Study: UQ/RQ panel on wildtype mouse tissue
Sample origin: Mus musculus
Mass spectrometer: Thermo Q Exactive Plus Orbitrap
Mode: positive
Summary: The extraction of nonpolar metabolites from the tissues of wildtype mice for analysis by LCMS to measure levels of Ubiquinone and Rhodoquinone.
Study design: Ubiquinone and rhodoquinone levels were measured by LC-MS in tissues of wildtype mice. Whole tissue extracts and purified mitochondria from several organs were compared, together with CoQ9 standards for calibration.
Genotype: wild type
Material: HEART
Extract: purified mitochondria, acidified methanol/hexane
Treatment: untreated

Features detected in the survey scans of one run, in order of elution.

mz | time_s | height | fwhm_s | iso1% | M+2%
917.700 | 568 | 2.1e4 | 5 | - | -
689.533 | 568 | 1.6e4 | 2 | - | -
601.469 | 568 | 2.1e4 | 12 | - | -
907.654 | 568 | 1.8e4 | 1 | - | -
605.417 | 568 | 1.7e4 | 6 | - | -
700.560 | 568 | 1.6e4 | 12 | - | -
935.887 | 569 | 1.7e4 | 24 | - | -
635.464 | 569 | 3.2e4 | 41 | 27 | -
751.528 | 569 | 1.8e4 | 6 | - | -
836.578 | 569 | 1.7e4 | 12 | - | -
832.643 | 569 | 1.6e4 | 4 | - | -
775.579 | 569 | 1.6e4 | 8 | - | -
686.414 | 569 | 3.8e4 | 5 | - | -
879.614 | 569 | 2.3e4 | 3 | 68 | -
867.688 | 569 | 1.9e4 | 6 | - | -
793.600 | 570 | 1.8e4 | 2 | - | -
871.727 | 570 | 1.7e4 | 1 | 55 | -
677.485 | 570 | 1.7e4 | 7 | - | -
610.614 | 570 | 5.5e4 | 3 | - | -
869.708 | 570 | 3.0e4 | 19 | - | -
748.550 | 570 | 2.5e4 | 9 | - | -
631.544 | 570 | 3.0e4 | 68 | 27 | -
686.543 | 570 | 2.3e4 | 15 | - | -
907.654 | 570 | 1.9e4 | 1 | - | -
689.529 | 570 | 1.8e4 | 4 | - | -
786.608 | 570 | 1.8e4 | 2 | - | -
863.617 | 570 | 1.7e4 | 3 | - | -
700.564 | 570 | 1.6e4 | 2 | - | -
649.440 | 570 | 2.0e4 | 8 | - | -
744.581 | 570 | 1.9e4 | 18 | - | -
704.521 | 571 | 1.9e4 | 1 | - | -
673.532 | 571 | 1.7e4 | 2 | - | -
701.409 | 571 | 2.1e4 | 5 | - | -
894.709 | 571 | 2.1e4 | 15 | - | -
793.588 | 571 | 2.0e4 | 2 | - | -
819.602 | 571 | 1.7e4 | 5 | - | -
733.558 | 571 | 1.7e4 | 2 | - | -
730.423 | 571 | 2.6e4 | 18 | - | -
871.716 | 571 | 1.7e4 | 9 | - | -
717.563 | 571 | 1.7e4 | 3 | - | -
792.571 | 571 | 2.1e4 | 2 | - | -
789.899 | 571 | 1.8e4 | 55 | - | -
710.512 | 571 | 1.8e4 | 8 | - | -
777.585 | 571 | 1.7e4 | 6 | - | -
614.485 | 571 | 2.8e4 | 10 | - | -
774.584 | 571 | 1.8e4 | 15 | - | -
727.465 | 571 | 1.8e4 | 15 | 37 | -
933.869 | 572 | 2.2e4 | 15 | - | -
953.801 | 572 | 2.5e4 | 6 | - | -
835.572 | 572 | 2.4e4 | 3 | - | -
832.643 | 572 | 1.8e4 | 3 | - | -
907.662 | 572 | 1.7e4 | 2 | - | -
746.566 | 572 | 1.7e4 | 3 | - | -
911.700 | 572 | 1.6e4 | 3 | - | -
790.585 | 572 | 1.6e4 | 5 | - | -
673.538 | 572 | 1.7e4 | 1 | - | -
661.503 | 572 | 2.1e4 | 2 | - | -
689.522 | 572 | 1.8e4 | 3 | - | -
932.869 | 573 | 3.1e4 | 16 | - | -
793.598 | 573 | 2.0e4 | 4 | - | -
923.754 | 573 | 2.0e4 | 2 | - | -
629.502 | 573 | 1.8e4 | 8 | - | -
898.750 | 573 | 1.8e4 | 13 | - | -
686.417 | 573 | 3.5e4 | 5 | - | -
922.739 | 573 | 2.0e4 | 1 | - | -
701.411 | 573 | 1.7e4 | 1 | - | -
953.801 | 573 | 2.5e4 | 8 | - | -
610.629 | 573 | 5.9e4 | 1 | - | -
730.557 | 573 | 2.2e4 | 6 | - | -
638.640 | 573 | 2.1e4 | 1 | - | -
907.648 | 574 | 2.1e4 | 2 | - | -
867.693 | 574 | 1.9e4 | 2 | - | -
774.590 | 574 | 1.7e4 | 2 | - | -
731.491 | 574 | 1.9e4 | 16 | - | -
920.715 | 574 | 2.0e4 | 2 | - | -
937.847 | 574 | 2.4e4 | 10 | - | -
920.703 | 574 | 2.1e4 | 3 | - | -
879.617 | 574 | 2.0e4 | 2 | - | -
710.502 | 574 | 1.9e4 | 4 | - | -
746.565 | 575 | 1.7e4 | 7 | - | -
832.650 | 575 | 1.6e4 | 3 | - | -
933.878 | 575 | 1.7e4 | 2 | - | -
909.687 | 575 | 2.1e4 | 4 | - | -
954.799 | 575 | 1.8e4 | 8 | - | -
673.533 | 576 | 1.8e4 | 10 | - | -
814.642 | 576 | 1.7e4 | 6 | - | -
643.370 | 576 | 1.8e4 | 15 | - | -
682.486 | 576 | 2.0e4 | 7 | - | -
854.579 | 576 | 1.7e4 | 7 | - | -
819.594 | 576 | 1.7e4 | 2 | - | -
610.615 | 576 | 5.6e4 | 4 | - | -
661.506 | 576 | 2.1e4 | 9 | - | -
880.607 | 576 | 1.8e4 | 3 | - | -
792.580 | 576 | 2.0e4 | 4 | - | -
726.453 | 576 | 1.9e4 | 7 | - | -
737.549 | 577 | 3.0e4 | 9 | - | -
793.591 | 577 | 2.0e4 | 3 | - | -
643.518 | 577 | 1.7e4 | 13 | - | -
748.555 | 577 | 2.0e4 | 1 | - | -
786.601 | 577 | 1.9e4 | 2 | - | -
836.590 | 577 | 1.6e4 | 6 | 61 | -
732.556 | 577 | 2.7e4 | 6 | - | -
701.400 | 577 | 1.8e4 | 6 | - | -
690.526 | 578 | 1.8e4 | 16 | - | -
601.461 | 578 | 1.6e4 | 2 | - | -
730.550 | 578 | 1.9e4 | 2 | - | -
751.528 | 578 | 1.7e4 | 3 | - | -
792.571 | 578 | 2.0e4 | 1 | - | -
629.504 | 578 | 1.7e4 | 5 | - | -
605.418 | 579 | 1.7e4 | 10 | - | -
649.447 | 579 | 1.6e4 | 3 | - | -
679.484 | 579 | 3.2e4 | 20 | - | -
625.404 | 579 | 2.6e4 | 6 | - | -
920.710 | 579 | 2.3e4 | 6 | - | -
792.582 | 579 | 2.2e4 | 2 | - | -
917.703 | 579 | 1.9e4 | 14 | - | -
867.693 | 579 | 1.9e4 | 5 | - | -
863.617 | 579 | 1.8e4 | 9 | - | -
776.573 | 579 | 1.8e4 | 2 | - | -
641.592 | 579 | 1.7e4 | 5 | - | -
818.470 | 579 | 1.7e4 | 4 | - | -
870.703 | 579 | 1.9e4 | 1 | - | -
871.724 | 579 | 1.7e4 | 7 | - | -
730.566 | 579 | 2.1e4 | 6 | - | -
776.583 | 580 | 1.9e4 | 3 | - | -
689.530 | 580 | 1.8e4 | 9 | - | -
762.565 | 580 | 1.6e4 | 3 | - | -
686.532 | 580 | 2.3e4 | 2 | - | -
835.572 | 580 | 2.1e4 | 8 | - | -
610.614 | 580 | 5.5e4 | 2 | - | -
832.649 | 580 | 1.8e4 | 5 | - | -
935.885 | 580 | 1.7e4 | 7 | - | -
749.551 | 580 | 1.7e4 | 2 | - | -
793.599 | 580 | 1.9e4 | 1 | - | -
751.528 | 580 | 1.8e4 | 1 | - | -
744.582 | 580 | 1.7e4 | 5 | 54 | -
649.453 | 580 | 1.7e4 | 2 | - | -
898.756 | 581 | 1.8e4 | 2 | - | -
863.625 | 581 | 1.8e4 | 2 | - | -
677.491 | 581 | 1.6e4 | 4 | - | -
886.702 | 581 | 1.6e4 | 5 | - | -
906.866 | 581 | 1.8e4 | 9 | - | -
686.544 | 581 | 1.9e4 | 2 | - | -
748.546 | 581 | 2.5e4 | 7 | - | -
713.445 | 581 | 2.1e4 | 12 | - | -
879.619 | 581 | 1.9e4 | 1 | 85 | -
660.493 | 581 | 2.6e4 | 50 | - | -
616.588 | 581 | 4.8e4 | 70 | - | -
723.510 | 581 | 3.7e4 | 85 | - | -
606.362 | 581 | 2.6e4 | 1 | - | -
919.733 | 581 | 1.7e4 | 2 | - | -
907.658 | 581 | 1.6e4 | 1 | - | -
704.518 | 582 | 2.2e4 | 12 | - | -
683.430 | 582 | 2.2e4 | 2 | 42 | -
727.450 | 582 | 1.9e4 | 1 | - | -
689.514 | 582 | 1.7e4 | 1 | - | -
652.412 | 582 | 7.2e4 | 1 | - | -
696.439 | 582 | 5.1e4 | 1 | - | -
653.424 | 582 | 3.0e4 | 1 | - | -
604.345 | 582 | 2.5e4 | 1 | - | -
767.531 | 582 | 2.2e4 | 19 | - | -
697.453 | 582 | 2.1e4 | 1 | - | -
683.421 | 582 | 2.1e4 | 1 | - | -
797.536 | 582 | 1.6e4 | 2 | - | -
613.343 | 582 | 5.4e4 | 1 | 37 | -
696.434 | 582 | 4.0e4 | 1 | - | -
657.370 | 582 | 3.6e4 | 1 | - | -
828.518 | 582 | 3.1e4 | 1 | - | -
701.399 | 582 | 3.0e4 | 2 | - | -
854.584 | 582 | 2.9e4 | 2 | - | -
730.425 | 582 | 2.5e4 | 3 | - | -
922.732 | 582 | 2.1e4 | 10 | - | -
645.881 | 582 | 1.7e4 | 1 | 41 | -
809.581 | 582 | 3.4e4 | 3 | - | -
669.426 | 582 | 2.7e4 | 40 | - | -
649.437 | 582 | 2.4e4 | 1 | - | -
835.590 | 582 | 2.2e4 | 3 | - | -
638.652 | 582 | 2.1e4 | 2 | - | -
750.536 | 582 | 6.4e4 | 6 | 38 | 54
834.617 | 582 | 2.6e4 | 2 | - | -
815.534 | 582 | 1.9e4 | 1 | - | -
643.906 | 582 | 1.9e4 | 1 | - | -
768.557 | 582 | 6.6e4 | 1 | 53 | -
889.517 | 582 | 4.8e4 | 3 | - | -
788.501 | 582 | 3.3e4 | 1 | - | -
891.508 | 582 | 2.4e4 | 1 | 77 | -
779.577 | 582 | 2.2e4 | 1 | - | -
898.604 | 582 | 2.1e4 | 2 | - | -
864.640 | 582 | 1.7e4 | 2 | - | -
732.426 | 582 | 1.6e4 | 1 | - | -
780.563 | 583 | 3.5e4 | 1 | 52 | -
842.684 | 583 | 3.3e4 | 3 | - | -
844.696 | 583 | 2.7e4 | 1 | - | -
888.523 | 583 | 2.3e4 | 2 | - | -
745.567 | 583 | 1.9e4 | 2 | - | -
758.572 | 583 | 7.3e4 | 2 | - | -
794.563 | 583 | 5.9e4 | 8 | - | -
811.603 | 583 | 5.6e4 | 4 | - | -
814.659 | 583 | 5.0e4 | 3 | - | -
776.559 | 583 | 4.9e4 | 1 | 57 | 68
770.566 | 583 | 3.9e4 | 2 | - | -
612.717 | 583 | 3.7e4 | 2 | - | -
647.681 | 583 | 3.2e4 | 2 | - | -
838.649 | 583 | 2.7e4 | 1 | 73 | -
937.522 | 583 | 2.5e4 | 1 | - | -
914.570 | 583 | 2.0e4 | 1 | - | -
953.783 | 583 | 1.8e4 | 4 | - | -
886.756 | 583 | 1.7e4 | 2 | - | -
615.714 | 583 | 1.6e4 | 2 | - | -
648.677 | 583 | 3.5e4 | 2 | 63 | 49
613.715 | 583 | 3.3e4 | 2 | - | -
783.563 | 583 | 2.8e4 | 2 | - | -
657.693 | 583 | 2.1e4 | 2 | - | -
821.597 | 583 | 2.0e4 | 3 | - | -
881.483 | 583 | 1.8e4 | 1 | - | -
706.686 | 583 | 1.7e4 | 1 | - | -
623.744 | 583 | 5.1e4 | 2 | - | -
800.623 | 583 | 2.7e4 | 3 | - | -
624.739 | 583 | 2.6e4 | 2 | - | -
676.690 | 583 | 2.4e4 | 2 | - | -
874.739 | 583 | 2.2e4 | 2 | - | -
620.763 | 583 | 1.9e4 | 2 | - | -
659.706 | 583 | 1.8e4 | 2 | - | -
707.698 | 583 | 1.7e4 | 1 | - | -
826.644 | 583 | 1.6e4 | 1 | - | -
631.781 | 583 | 4.9e4 | 1 | - | -
621.752 | 583 | 4.6e4 | 1 | - | -
611.716 | 583 | 4.0e4 | 2 | - | -
679.698 | 583 | 3.7e4 | 2 | - | -
690.732 | 583 | 2.9e4 | 2 | - | -
689.734 | 583 | 2.8e4 | 2 | - | -
832.585 | 583 | 2.7e4 | 3 | - | -
630.789 | 583 | 2.6e4 | 2 | - | -
952.776 | 583 | 2.4e4 | 1 | - | -
920.525 | 583 | 2.4e4 | 1 | - | -
610.721 | 583 | 2.2e4 | 2 | - | -
626.738 | 583 | 2.2e4 | 2 | - | -
636.774 | 583 | 2.1e4 | 1 | - | -
901.559 | 583 | 1.9e4 | 2 | - | -
754.584 | 583 | 1.6e4 | 2 | - | -
632.778 | 583 | 5.4e4 | 2 | 51 | -
773.445 | 583 | 3.8e4 | 2 | 33 | -
680.693 | 583 | 3.2e4 | 2 | - | -
681.695 | 583 | 2.8e4 | 2 | 65 | 57
936.529 | 583 | 2.6e4 | 1 | - | -
658.689 | 583 | 2.5e4 | 2 | - | -
696.663 | 583 | 2.5e4 | 2 | - | -
782.434 | 583 | 2.2e4 | 5 | - | -
614.715 | 583 | 2.2e4 | 3 | - | -
635.771 | 583 | 2.1e4 | 1 | - | -
662.717 | 583 | 2.1e4 | 2 | - | -
688.734 | 583 | 2.1e4 | 2 | - | -
697.666 | 583 | 2.0e4 | 2 | - | -
829.662 | 583 | 1.8e4 | 2 | - | -
677.703 | 583 | 1.8e4 | 1 | - | -
848.628 | 583 | 1.7e4 | 3 | - | -
861.498 | 583 | 1.7e4 | 4 | - | -
716.661 | 583 | 1.7e4 | 1 | - | -
632.772 | 583 | 5.3e4 | 2 | - | -
622.746 | 583 | 5.1e4 | 2 | - | -
813.636 | 583 | 4.5e4 | 1 | - | -
891.521 | 583 | 2.8e4 | 1 | - | -
691.730 | 583 | 2.4e4 | 2 | - | -
657.986 | 583 | 1.7e4 | 2 | 40 | -
669.654 | 583 | 1.7e4 | 2 | - | -
815.686 | 584 | 3.4e4 | 1 | - | -
937.534 | 584 | 3.3e4 | 2 | 68 | -
838.655 | 584 | 2.3e4 | 1 | - | -
603.783 | 584 | 2.0e4 | 2 | - | -
699.756 | 584 | 1.8e4 | 2 | - | -
617.789 | 584 | 1.7e4 | 2 | - | -
801.612 | 584 | 1.6e4 | 3 | - | -
852.669 | 584 | 3.0e4 | 4 | - | -
965.566 | 584 | 2.9e4 | 5 | - | -
828.672 | 584 | 2.8e4 | 5 | - | -
778.579 | 584 | 2.7e4 | 1 | - | -
921.523 | 584 | 2.5e4 | 1 | 85 | 65
666.659 | 584 | 1.9e4 | 2 | - | -
724.662 | 584 | 1.6e4 | 1 | - | -
820.584 | 584 | 2.8e4 | 2 | - | -
678.691 | 584 | 2.7e4 | 1 | - | -
848.643 | 584 | 2.1e4 | 2 | - | -
843.671 | 584 | 2.0e4 | 3 | - | -
718.663 | 584 | 1.8e4 | 2 | - | -
964.560 | 584 | 4.8e4 | 4 | - | -
780.567 | 584 | 3.3e4 | 1 | - | -
769.552 | 584 | 3.2e4 | 2 | - | -
921.511 | 584 | 2.9e4 | 4 | - | -
802.662 | 584 | 1.7e4 | 1 | - | -
844.671 | 584 | 2.6e4 | 3 | - | -
927.543 | 584 | 2.4e4 | 3 | - | -
732.428 | 584 | 2.4e4 | 1 | - | -
962.561 | 585 | 3.8e4 | 5 | - | -
642.368 | 585 | 2.0e4 | 2 | - | -
939.529 | 585 | 1.9e4 | 2 | - | -
893.456 | 585 | 4.3e4 | 2 | - | -
936.541 | 585 | 3.1e4 | 3 | - | -
849.483 | 585 | 2.3e4 | 3 | - | -
952.562 | 585 | 1.7e4 | 2 | - | -
814.677 | 585 | 4.5e4 | 5 | - | -
922.515 | 585 | 2.6e4 | 1 | - | -
869.447 | 585 | 2.5e4 | 1 | - | -
774.590 | 585 | 2.3e4 | 1 | - | -
856.503 | 585 | 2.2e4 | 3 | - | -
929.776 | 585 | 1.9e4 | 8 | - | -
923.502 | 585 | 1.8e4 | 1 | - | -
780.554 | 585 | 4.5e4 | 6 | 46 | -
831.568 | 585 | 3.8e4 | 6 | - | -
842.662 | 585 | 3.7e4 | 2 | - | -
795.567 | 585 | 2.6e4 | 4 | - | -
745.551 | 585 | 2.6e4 | 1 | - | -
934.526 | 585 | 2.5e4 | 5 | 82 | -
752.545 | 585 | 2.3e4 | 5 | - | -
978.788 | 585 | 1.8e4 | 4 | - | -
933.523 | 585 | 1.7e4 | 3 | - | -
802.676 | 585 | 1.7e4 | 1 | - | -
820.446 | 585 | 1.6e4 | 3 | - | -
963.559 | 585 | 5.8e4 | 5 | - | -
770.567 | 585 | 4.1e4 | 7 | - | -
746.568 | 585 | 3.2e4 | 5 | - | -
897.480 | 585 | 2.4e4 | 6 | 76 | -
862.494 | 585 | 1.7e4 | 1 | - | -
871.483 | 585 | 1.7e4 | 1 | - | -
870.478 | 585 | 1.6e4 | 2 | - | -
847.477 | 585 | 5.8e4 | 4 | - | -
937.543 | 585 | 3.0e4 | 3 | 75 | -
879.491 | 585 | 2.9e4 | 7 | - | -
886.767 | 585 | 2.8e4 | 4 | 58 | -
800.639 | 585 | 2.7e4 | 1 | - | -
954.790 | 585 | 2.1e4 | 6 | 61 | -
801.655 | 585 | 1.8e4 | 1 | - | -
844.656 | 586 | 3.0e4 | 1 | - | -
920.488 | 586 | 3.0e4 | 5 | - | -
738.508 | 586 | 2.3e4 | 5 | - | -
903.545 | 586 | 2.0e4 | 3 | - | -
751.541 | 586 | 2.0e4 | 6 | - | -
744.554 | 586 | 6.2e4 | 8 | - | -
928.774 | 586 | 5.1e4 | 6 | - | -
846.474 | 586 | 4.4e4 | 5 | - | -
874.743 | 586 | 3.9e4 | 2 | 50 | -
820.595 | 586 | 2.9e4 | 6 | - | -
951.575 | 586 | 2.1e4 | 1 | - | -
877.505 | 586 | 1.8e4 | 2 | - | -
845.469 | 586 | 3.1e4 | 12 | - | -
785.590 | 586 | 3.0e4 | 9 | - | -
885.556 | 586 | 2.6e4 | 1 | - | -
922.498 | 586 | 2.5e4 | 1 | - | -
777.549 | 586 | 2.2e4 | 3 | - | -
899.490 | 586 | 2.2e4 | 3 | - | -
781.570 | 586 | 1.9e4 | 2 | - | -
771.579 | 586 | 1.7e4 | 5 | - | -
759.571 | 586 | 7.0e4 | 8 | - | -
793.554 | 586 | 6.4e4 | 8 | - | -
749.524 | 586 | 4.7e4 | 9 | - | -
809.568 | 586 | 2.8e4 | 2 | - | -
872.622 | 586 | 2.6e4 | 1 | - | -
881.483 | 586 | 2.3e4 | 2 | - | -
982.491 | 586 | 2.1e4 | 2 | - | -
663.339 | 586 | 2.0e4 | 3 | - | -
736.573 | 586 | 1.7e4 | 9 | - | -
868.615 | 586 | 1.7e4 | 1 | - | -
830.558 | 586 | 7.1e4 | 6 | - | -
928.580 | 586 | 5.6e4 | 4 | 57 | -
811.581 | 586 | 5.5e4 | 2 | - | -
902.750 | 586 | 4.7e4 | 7 | - | -
926.518 | 586 | 4.6e4 | 2 | 61 | -
848.477 | 586 | 4.4e4 | 5 | - | -
894.465 | 586 | 4.1e4 | 4 | 63 | -
952.772 | 586 | 3.4e4 | 4 | - | -
892.468 | 586 | 3.1e4 | 6 | - | -
869.460 | 586 | 2.2e4 | 2 | - | -
827.696 | 586 | 2.2e4 | 1 | - | -
913.589 | 586 | 1.9e4 | 14 | - | -
951.555 | 586 | 1.9e4 | 1 | - | -
923.489 | 586 | 1.9e4 | 2 | - | -
802.661 | 586 | 1.7e4 | 2 | - | -
702.532 | 586 | 1.7e4 | 5 | - | -
843.661 | 586 | 1.7e4 | 3 | - | -
678.225 | 586 | 1.6e4 | 2 | - | -
892.644 | 586 | 6.1e4 | 12 | - | -
725.521 | 586 | 4.9e4 | 6 | - | -
919.493 | 586 | 2.5e4 | 13 | - | -
901.518 | 586 | 2.1e4 | 3 | - | -
619.311 | 586 | 2.0e4 | 3 | - | -
842.557 | 586 | 2.0e4 | 2 | - | -
756.552 | 586 | 2.3e4 | 3 | - | -
876.506 | 586 | 2.1e4 | 2 | - | -
675.498 | 587 | 2.9e4 | 8 | - | -
601.522 | 587 | 2.6e4 | 15 | - | -
828.530 | 587 | 2.5e4 | 3 | 49 | -
801.683 | 587 | 2.2e4 | 5 | - | -
875.489 | 587 | 2.0e4 | 4 | - | -
869.449 | 587 | 1.9e4 | 2 | - | -
873.641 | 587 | 1.8e4 | 8 | - | -
835.518 | 587 | 1.7e4 | 2 | - | -
623.505 | 587 | 2.8e4 | 11 | - | -
745.559 | 587 | 2.4e4 | 6 | - | -
631.550 | 587 | 2.3e4 | 15 | - | -
633.583 | 587 | 2.0e4 | 2 | 48 | -
866.610 | 587 | 1.8e4 | 2 | - | -
